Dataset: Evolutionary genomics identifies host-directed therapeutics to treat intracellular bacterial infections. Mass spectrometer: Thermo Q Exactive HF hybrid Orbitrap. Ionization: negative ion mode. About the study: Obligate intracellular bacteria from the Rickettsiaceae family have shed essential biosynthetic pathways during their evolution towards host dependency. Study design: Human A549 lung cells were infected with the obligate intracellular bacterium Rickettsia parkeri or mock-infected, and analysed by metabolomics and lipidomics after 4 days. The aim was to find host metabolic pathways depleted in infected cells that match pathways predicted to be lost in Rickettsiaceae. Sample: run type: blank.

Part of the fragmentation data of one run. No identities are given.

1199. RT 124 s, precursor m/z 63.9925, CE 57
major:
63.9925

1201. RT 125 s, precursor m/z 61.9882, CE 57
major:
61.9882

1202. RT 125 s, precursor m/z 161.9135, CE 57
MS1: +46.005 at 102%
moderate:
61.9883,99.9258,161.9132
major:
115.9206

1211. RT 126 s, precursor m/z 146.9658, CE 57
minor:
102.9487
major:
61.9882

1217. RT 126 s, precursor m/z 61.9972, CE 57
major:
61.9882

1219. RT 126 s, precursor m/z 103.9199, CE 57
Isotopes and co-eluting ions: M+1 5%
minor:
87.9254,52.7024,70.5903,102.0388,62.3009
major:
103.9201

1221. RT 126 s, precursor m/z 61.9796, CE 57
major:
61.9882

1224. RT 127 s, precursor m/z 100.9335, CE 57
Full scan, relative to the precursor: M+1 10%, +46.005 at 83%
major:
100.9334,52.3890,86.4897,63.0232

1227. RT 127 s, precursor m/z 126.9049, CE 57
minor:
59.0444,99.0756
major:
126.9049

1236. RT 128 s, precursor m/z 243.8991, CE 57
minor:
103.9202,151.9136,215.9197
moderate:
243.8992,197.9065
major:
61.9882

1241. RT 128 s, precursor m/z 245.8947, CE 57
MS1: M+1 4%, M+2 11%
minor:
91.9211
moderate:
245.8947,199.9016
major:
61.9882

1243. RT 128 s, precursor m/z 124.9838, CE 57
moderate:
112.0274,96.9600,53.0243,97.1267,92.1192
major:
61.9881

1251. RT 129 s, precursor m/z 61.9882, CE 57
major:
61.9882

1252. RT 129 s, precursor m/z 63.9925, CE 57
major:
63.9925

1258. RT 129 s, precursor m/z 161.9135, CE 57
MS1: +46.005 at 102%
moderate:
61.9882,99.9258,161.9135
major:
115.9206

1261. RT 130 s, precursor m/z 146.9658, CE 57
major:
61.9883

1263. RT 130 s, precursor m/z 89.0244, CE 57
major:
89.0244

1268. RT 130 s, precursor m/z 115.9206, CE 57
minor:
62.1558
major:
115.9206,99.9258

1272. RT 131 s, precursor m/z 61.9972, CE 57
major:
61.9882

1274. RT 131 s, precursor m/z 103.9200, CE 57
minor:
87.9251,72.0212,61.9623
major:
103.9202

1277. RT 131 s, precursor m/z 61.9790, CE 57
major:
61.9882

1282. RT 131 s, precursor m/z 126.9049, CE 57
minor:
82.2292,70.7938,88.0104,69.1550
major:
126.9049

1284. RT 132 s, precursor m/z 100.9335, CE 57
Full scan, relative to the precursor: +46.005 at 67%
major:
100.9333,83.9976

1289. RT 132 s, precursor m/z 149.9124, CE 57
minor:
61.9884,87.9252
major:
103.9202

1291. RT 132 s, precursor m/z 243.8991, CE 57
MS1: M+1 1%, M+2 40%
minor:
103.9203,215.9208,151.9135,89.9255
moderate:
243.8992,197.9064
major:
61.9882

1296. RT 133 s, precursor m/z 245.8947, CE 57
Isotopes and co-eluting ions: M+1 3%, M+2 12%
minor:
153.9090
moderate:
245.8947,199.9019
major:
61.9882

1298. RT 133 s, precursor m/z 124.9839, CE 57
moderate:
96.6325,75.8086,52.3782,58.5021
major:
61.9883

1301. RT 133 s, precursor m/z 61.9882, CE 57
major:
61.9882

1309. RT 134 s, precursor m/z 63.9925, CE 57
major:
63.9925

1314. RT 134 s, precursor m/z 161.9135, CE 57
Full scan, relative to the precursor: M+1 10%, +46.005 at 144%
minor:
138.1150
moderate:
61.9882,99.9258,161.9132
major:
115.9206

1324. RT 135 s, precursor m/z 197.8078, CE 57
minor:
105.9246,105.9182,97.0598,151.9153,119.9237,89.9256,162.8627,72.9518,117.0651
moderate:
160.8424,103.9202
major:
162.8390,197.8080,61.9882

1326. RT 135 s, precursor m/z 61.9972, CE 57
major:
61.9882

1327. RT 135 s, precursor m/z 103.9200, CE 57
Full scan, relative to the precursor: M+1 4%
minor:
95.4486,85.6153,51.5547
major:
103.9202

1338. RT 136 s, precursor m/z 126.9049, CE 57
minor:
50.9845
major:
126.9049

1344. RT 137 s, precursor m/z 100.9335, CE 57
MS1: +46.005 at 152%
moderate:
56.7259
major:
100.9337,66.1343

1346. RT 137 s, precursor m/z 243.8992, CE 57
minor:
103.9203,151.9133,215.9212
moderate:
243.8993,197.9065
major:
61.9882

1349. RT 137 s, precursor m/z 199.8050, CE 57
minor:
80.8901,103.9206,82.8855
moderate:
61.9883
major:
199.8052,162.8391,164.8362

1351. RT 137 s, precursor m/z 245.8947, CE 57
minor:
91.9209
moderate:
245.8948,199.9018
major:
61.9882

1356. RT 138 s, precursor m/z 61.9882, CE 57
major:
61.9882

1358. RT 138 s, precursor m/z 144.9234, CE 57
moderate:
101.0609,80.9957,83.0504
major:
115.9204

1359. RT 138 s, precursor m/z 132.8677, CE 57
minor:
115.9207,99.9618,108.9526
major:
132.8678

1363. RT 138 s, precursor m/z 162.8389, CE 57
minor:
142.9924,54.0315
moderate:
61.9883,118.9926,92.9957
major:
162.8391

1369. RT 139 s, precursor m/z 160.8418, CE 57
minor:
116.9279,102.3951,129.7715,57.0492
major:
160.8422

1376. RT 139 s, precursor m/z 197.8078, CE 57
minor:
153.9001,141.9125,103.9203,97.0596,123.9021,154.0809
moderate:
160.8420,61.9882
major:
197.8079,162.8391

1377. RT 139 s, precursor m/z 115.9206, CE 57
minor:
64.1635,66.2156,56.0133
major:
115.9206,99.9257

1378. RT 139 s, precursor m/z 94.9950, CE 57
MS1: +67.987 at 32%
moderate:
76.9698
major:
94.9948

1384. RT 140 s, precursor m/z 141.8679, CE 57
minor:
64.6768
moderate:
75.8040,57.3206,53.5657
major:
141.8683

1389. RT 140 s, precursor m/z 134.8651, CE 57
minor:
51.4655,82.4298,56.1383,94.7894,55.3101,57.5477
major:
134.8653

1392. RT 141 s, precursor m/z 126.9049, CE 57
minor:
51.3531
major:
126.9049

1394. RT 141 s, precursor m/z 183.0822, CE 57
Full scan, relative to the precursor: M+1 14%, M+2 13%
moderate:
112.9855,96.9601,116.9955,138.9074,139.0776,117.9211,61.9885
major:
183.0822,139.0927,94.9173,68.9959

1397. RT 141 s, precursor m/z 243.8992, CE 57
minor:
103.9204
moderate:
243.8993,197.9066
major:
61.9882

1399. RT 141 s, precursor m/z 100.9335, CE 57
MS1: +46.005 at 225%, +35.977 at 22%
major:
100.9334,59.6354,52.6429,85.6085

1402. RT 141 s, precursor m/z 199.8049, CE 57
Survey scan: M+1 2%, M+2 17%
minor:
155.8975,97.8796
moderate:
61.9883
major:
162.8390,164.8360,199.8050

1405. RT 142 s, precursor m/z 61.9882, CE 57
major:
61.9882

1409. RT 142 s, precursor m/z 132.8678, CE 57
minor:
115.9203,111.3394,90.5713,113.1781,68.7585
major:
132.8678

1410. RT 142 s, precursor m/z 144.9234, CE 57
moderate:
80.9959,99.9260,100.9531,77.0695,66.9155
major:
115.9210

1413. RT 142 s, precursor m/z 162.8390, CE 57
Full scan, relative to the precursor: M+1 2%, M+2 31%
minor:
92.9957,61.9881,142.9928
moderate:
118.9925
major:
162.8391

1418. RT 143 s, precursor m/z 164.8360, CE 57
minor:
71.1800,55.9783,77.1918
major:
164.8360

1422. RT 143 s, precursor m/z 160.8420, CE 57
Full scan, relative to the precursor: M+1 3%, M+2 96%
minor:
116.9288,120.9909
major:
160.8420

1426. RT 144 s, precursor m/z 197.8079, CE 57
minor:
61.9882,153.8999,141.9123,123.9023
moderate:
160.8419
major:
162.8391,197.8078

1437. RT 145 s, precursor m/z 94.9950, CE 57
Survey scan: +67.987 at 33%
moderate:
76.9699,72.0587
major:
94.9950

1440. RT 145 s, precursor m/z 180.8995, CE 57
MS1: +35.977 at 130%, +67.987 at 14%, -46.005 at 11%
minor:
161.0014,112.9853,53.9638
moderate:
136.9097,68.9956
major:
92.9199

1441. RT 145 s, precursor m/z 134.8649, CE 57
minor:
77.6224
major:
134.8653

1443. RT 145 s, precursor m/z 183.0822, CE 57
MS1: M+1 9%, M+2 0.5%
minor:
94.9170,68.9958,112.9856,138.9067,136.0701,96.9602,116.9957
major:
183.0822,139.0924

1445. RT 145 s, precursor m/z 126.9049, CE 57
minor:
64.8700
major:
126.9049

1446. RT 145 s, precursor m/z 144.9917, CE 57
moderate:
104.7265,99.6929,52.9591,140.5163,79.7257
major:
115.9207

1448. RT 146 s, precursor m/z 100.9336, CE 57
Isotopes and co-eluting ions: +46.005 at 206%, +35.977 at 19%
moderate:
80.0134,79.8600,67.1095,65.6232,67.8785,54.7235
major:
100.9334

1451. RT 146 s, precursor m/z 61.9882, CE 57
major:
61.9882

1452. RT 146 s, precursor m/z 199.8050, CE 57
minor:
155.8976,61.9884,50.0685
major:
199.8050,162.8392,164.8362

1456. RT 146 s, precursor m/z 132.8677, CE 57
minor:
115.9202,93.0460,95.8224,69.1113,72.3009,113.3865
major:
132.8677

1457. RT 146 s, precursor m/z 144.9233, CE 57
moderate:
80.9958,115.9285
major:
115.9208

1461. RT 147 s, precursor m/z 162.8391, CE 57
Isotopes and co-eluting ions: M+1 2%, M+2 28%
minor:
118.9924,92.9959,142.9924,61.9882,69.9591
major:
162.8391

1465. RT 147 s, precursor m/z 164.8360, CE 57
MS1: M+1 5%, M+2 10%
minor:
151.1087,50.0640,51.9278,77.1009
major:
164.8361

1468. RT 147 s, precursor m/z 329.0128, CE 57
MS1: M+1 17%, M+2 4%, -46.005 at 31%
moderate:
139.0928,193.9841,168.9896,144.8754,183.0825,195.0267,92.9207
major:
239.0176,283.0075

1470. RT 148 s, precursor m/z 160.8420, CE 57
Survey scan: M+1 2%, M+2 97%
minor:
116.9285,99.9259,142.9243
major:
160.8420

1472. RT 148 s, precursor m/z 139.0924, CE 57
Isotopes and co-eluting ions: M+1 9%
major:
139.0912,94.9169,92.6376,56.1072,97.3275,55.5971,58.7542

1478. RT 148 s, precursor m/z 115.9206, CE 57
minor:
55.6241,82.4801
major:
115.9206,99.9257

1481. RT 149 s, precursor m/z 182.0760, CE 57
minor:
96.9602,96.9881,83.9968
moderate:
138.0858,182.0756
major:
139.0923

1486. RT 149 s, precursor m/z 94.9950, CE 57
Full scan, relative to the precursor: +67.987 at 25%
moderate:
76.9699,67.3056,56.6371,75.8108
major:
94.9948

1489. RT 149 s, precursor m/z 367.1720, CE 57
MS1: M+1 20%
moderate:
165.3404,168.3523,96.5276,126.1336,186.4832,96.7597
major:
183.0824

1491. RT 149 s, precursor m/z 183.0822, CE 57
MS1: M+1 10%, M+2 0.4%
major:
183.0822,139.0925

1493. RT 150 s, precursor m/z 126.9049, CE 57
minor:
82.9461,56.4949,118.4473,106.3004,93.1966,55.1542,66.8157
major:
126.9049

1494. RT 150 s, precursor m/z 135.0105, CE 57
major:
120.9348,127.0224

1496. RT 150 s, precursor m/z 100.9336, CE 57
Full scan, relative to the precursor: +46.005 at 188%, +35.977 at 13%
major:
100.9331,81.0566

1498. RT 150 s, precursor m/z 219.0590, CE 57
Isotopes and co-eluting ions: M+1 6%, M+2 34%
moderate:
184.8779,174.1984,92.9955,198.9814
major:
183.0827

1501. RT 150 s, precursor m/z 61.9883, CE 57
major:
61.9882

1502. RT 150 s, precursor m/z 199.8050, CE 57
minor:
179.4096
major:
199.8050,162.8391,164.8361

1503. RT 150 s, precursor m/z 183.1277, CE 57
major:
139.0925

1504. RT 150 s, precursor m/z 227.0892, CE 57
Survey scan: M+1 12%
moderate:
162.9985,165.0710,139.0921,218.2434,67.9411,53.0465
major:
92.9956,183.0815,142.9921,227.0894

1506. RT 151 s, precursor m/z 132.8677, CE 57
minor:
74.1001,70.9735
moderate:
115.9205
major:
132.8678

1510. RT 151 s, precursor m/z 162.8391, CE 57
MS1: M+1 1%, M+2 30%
minor:
92.9957,50.0143,142.9922
moderate:
118.9925
major:
162.8391
